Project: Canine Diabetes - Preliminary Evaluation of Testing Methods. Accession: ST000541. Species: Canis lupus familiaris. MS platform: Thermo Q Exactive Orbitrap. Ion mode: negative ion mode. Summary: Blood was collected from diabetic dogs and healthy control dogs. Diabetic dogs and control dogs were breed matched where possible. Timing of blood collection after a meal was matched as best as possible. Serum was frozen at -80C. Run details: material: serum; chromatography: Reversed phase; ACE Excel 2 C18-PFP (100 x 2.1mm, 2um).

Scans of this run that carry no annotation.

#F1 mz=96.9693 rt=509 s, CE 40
78.9585|100;
96.9691|17

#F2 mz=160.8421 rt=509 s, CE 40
59.0130|3;
73.0289|7;
79.1134|2;
92.0818|2;
104.9865|4;
118.9792|2;
132.9813|4;
160.8423|100

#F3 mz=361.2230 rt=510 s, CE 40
92.0850|8;
98.9987|7;
143.9616|28;
169.9774|49;
197.8033|7;
197.9724|100;
201.1125|31;
205.9353|8;
241.9637|54;
273.1700|13;
361.2234|96

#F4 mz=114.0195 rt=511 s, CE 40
68.9952|100;
69.9986|3;
71.0134|6

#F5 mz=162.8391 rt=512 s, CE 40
92.0852|3;
118.9930|19;
162.8391|100

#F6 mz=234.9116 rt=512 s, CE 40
71.0134|100;
72.0167|25;
77.9185|20;
98.9623|19;
117.0083|85;
138.9296|42;
153.1307|20;
160.0144|30;
194.8178|21

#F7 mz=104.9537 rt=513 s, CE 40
66.9455|77;
71.8672|83;
92.0854|100;
100.7566|77

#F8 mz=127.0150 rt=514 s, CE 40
82.9457|63;
82.9892|100;
92.0824|82;
127.0149|73

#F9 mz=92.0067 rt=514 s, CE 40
65.0139|100

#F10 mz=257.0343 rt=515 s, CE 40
92.0852|43;
227.0249|28;
229.0395|100;
257.0350|31

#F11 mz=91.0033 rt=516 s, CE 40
54.7199|75;
60.6405|100;
68.0742|88;
70.7195|90

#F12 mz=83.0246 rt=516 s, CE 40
68.0008|1;
83.0247|100

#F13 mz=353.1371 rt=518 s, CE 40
65.9007|53;
66.9865|57;
92.0824|100;
128.9531|57;
268.3135|57

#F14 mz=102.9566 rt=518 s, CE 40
50.8976|8;
59.0133|100;
74.9614|19;
92.0819|10

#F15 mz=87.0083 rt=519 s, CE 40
50.7453|6;
53.5782|6;
58.4743|5;
61.5558|5;
66.4680|5;
81.8895|6;
87.0084|100

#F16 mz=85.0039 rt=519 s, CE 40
57.9926|8;
63.0155|2;
81.0901|1;
85.0039|100

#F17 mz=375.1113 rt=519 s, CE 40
61.3092|71;
88.6078|75;
92.0823|100;
99.5013|71;
128.1108|77;
168.3767|78

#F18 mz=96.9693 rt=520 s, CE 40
78.9585|100;
96.9691|16

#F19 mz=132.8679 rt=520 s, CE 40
68.9954|2;
78.9585|2;
92.0828|4;
96.9695|9;
131.0866|2;
132.8680|100

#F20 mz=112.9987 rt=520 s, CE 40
68.9952|100

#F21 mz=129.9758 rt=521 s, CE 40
61.9877|100;
79.0841|3;
92.0844|5

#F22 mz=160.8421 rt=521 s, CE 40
59.0132|5;
71.0132|4;
73.0289|9;
103.9893|5;
104.9863|8;
132.9806|5;
142.9822|3;
160.8423|100

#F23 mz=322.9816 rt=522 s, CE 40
92.0840|32;
107.0501|100;
187.0068|73;
268.7142|16

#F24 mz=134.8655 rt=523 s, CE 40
79.9571|4;
92.0681|2;
92.0815|3;
92.0864|4;
96.9692|2;
134.8656|100

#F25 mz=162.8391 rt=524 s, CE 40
118.9929|25;
120.0566|3;
146.0769|4;
162.8391|100

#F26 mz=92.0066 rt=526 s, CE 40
65.0138|100

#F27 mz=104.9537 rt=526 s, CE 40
53.2595|63;
53.4911|61;
60.2801|55;
69.3313|59;
76.8474|59;
82.2594|63;
87.0721|64;
92.0828|100;
99.9200|65

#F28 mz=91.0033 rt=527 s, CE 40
64.2929|100;
78.8173|80;
83.0292|95;
83.2414|85

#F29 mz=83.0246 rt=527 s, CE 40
56.0008|1;
66.9585|1;
68.0008|2;
73.9828|1;
83.0247|100

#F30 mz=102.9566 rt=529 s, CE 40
57.0338|13;
59.0132|100;
61.9879|10;
74.9615|43

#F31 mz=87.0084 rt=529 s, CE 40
54.9118|7;
87.0083|100

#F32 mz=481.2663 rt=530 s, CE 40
52.5650|82;
57.7855|94;
60.2935|100;
69.3345|77;
70.5214|78;
71.6546|78;
102.4910|81;
113.2429|92;
122.0087|100;
257.3482|93;
264.8500|99;
322.1772|90

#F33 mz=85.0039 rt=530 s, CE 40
51.9240|2;
57.9927|3;
69.9331|1;
85.0039|100

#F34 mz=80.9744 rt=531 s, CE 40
55.1146|100;
75.3942|85;
79.3123|90

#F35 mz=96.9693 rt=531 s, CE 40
78.9585|100;
96.9691|18

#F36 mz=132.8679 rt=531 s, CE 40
67.2594|2;
68.6848|2;
75.5027|2;
81.1794|2;
96.9695|10;
125.1413|2;
132.8680|100

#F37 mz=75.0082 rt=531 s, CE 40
51.4993|3;
60.2145|3;
65.9595|3;
72.9926|3;
75.0084|100

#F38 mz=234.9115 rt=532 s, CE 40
71.0138|44;
138.9298|100;
174.0346|46;
189.0914|44

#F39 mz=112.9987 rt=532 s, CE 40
68.9952|100

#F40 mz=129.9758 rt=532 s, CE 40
61.9877|100
